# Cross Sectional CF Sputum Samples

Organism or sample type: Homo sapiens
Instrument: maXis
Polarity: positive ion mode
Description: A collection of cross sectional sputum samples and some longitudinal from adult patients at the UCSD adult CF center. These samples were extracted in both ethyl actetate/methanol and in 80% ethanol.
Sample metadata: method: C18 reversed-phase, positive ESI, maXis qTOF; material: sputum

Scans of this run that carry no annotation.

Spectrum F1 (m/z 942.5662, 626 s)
884.6042;100,
885.6124;37,
887.6155;20,
886.6299;18,
218.0583;16,
158.9652;14,
740.5756;13,
884.8247;12,
275.0750;12,
172.1324;11,
813.2751;11,
898.5369;11,
216.9325;11,
375.0956;11

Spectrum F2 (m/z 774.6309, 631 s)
184.0720;100,
146.9808;25,
124.0868;22,
339.3011;14,
772.5383;14,
359.0251;14,
472.8043;13,
185.0782;13,
435.2204;12,
233.0392;12,
211.0921;12,
437.2133;11,
709.4644;11,
772.6102;11

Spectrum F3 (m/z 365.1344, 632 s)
363.3072;100,
113.0977;87,
258.1501;87,
210.0597;79,
149.1969;75,
142.0784;72,
149.0731;71,
218.9773;71,
270.8811;70,
210.8210;64,
249.0962;54,
198.1080;53,
189.1162;47,
363.1746;46

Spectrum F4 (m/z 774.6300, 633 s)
184.0718;100,
223.0643;17,
355.0678;16,
433.2294;13,
772.5192;13,
371.0970;13,
185.0746;13,
339.2834;12,
430.1349;11,
173.9387;11,
258.1437;11,
698.4893;10,
232.9074;10,
771.5180;10

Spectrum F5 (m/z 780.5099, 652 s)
722.5505;100,
723.5524;58,
599.4996;29,
723.4894;29,
146.9797;27,
600.5072;24,
724.5492;20,
226.9530;17,
719.4338;16,
725.5633;13,
83.0616;12,
387.2928;12,
147.0065;11,
445.2649;11

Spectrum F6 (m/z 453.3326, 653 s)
187.0356;100,
453.3341;48,
149.0854;17,
142.9436;16,
188.0409;16,
197.1888;15,
393.1796;15,
205.0483;12,
280.9390;12,
147.0101;11,
189.0399;11,
162.0526;11,
228.0626;11,
270.3289;11

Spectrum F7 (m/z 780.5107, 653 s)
722.5506;100,
723.5588;76,
184.0715;30,
724.5522;23,
146.9806;19,
599.4934;18,
723.4894;13,
600.5016;12,
722.6376;12,
724.4846;12,
148.9787;8,
256.1518;8,
120.9634;8,
719.4344;8

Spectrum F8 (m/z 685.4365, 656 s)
685.4351;100,
683.5364;19,
138.9063;15,
173.1511;14,
133.0856;13,
415.2359;12,
624.4434;12,
330.0903;12,
608.4050;12,
312.9396;12,
609.3794;12,
234.0307;12,
547.0037;11,
98.8726;11

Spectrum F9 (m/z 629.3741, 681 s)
629.3721;100,
558.4778;27,
89.0582;21,
287.2290;14,
558.5560;14,
122.0177;12,
215.9210;12,
338.9548;12,
269.9574;12,
255.1579;12,
468.3226;12,
554.1926;12,
495.2450;12,
176.0671;12

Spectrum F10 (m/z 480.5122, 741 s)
480.5092;100,
256.2678;26,
254.2827;16,
295.0943;14,
243.2056;14,
218.9397;12,
177.1261;12,
307.9622;12,
338.1165;11,
227.2351;11,
337.1047;11,
268.0788;10,
226.2832;10,
234.9316;10

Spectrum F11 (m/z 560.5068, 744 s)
560.5093;100,
226.9503;54,
90.9782;45,
233.0282;36,
176.0615;24,
206.9031;24,
242.8586;24,
534.3661;24,
503.3073;24,
226.7440;23,
230.9783;23,
221.9207;22,
359.2278;22,
558.9799;22

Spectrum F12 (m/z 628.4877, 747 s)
560.5013;100,
561.5068;77,
162.9896;21,
218.9164;19,
562.5016;14,
492.7190;14,
217.9324;13,
282.2110;13,
502.5013;13,
160.0350;13,
197.0416;13,
226.9497;13,
298.9629;13,
316.0741;12
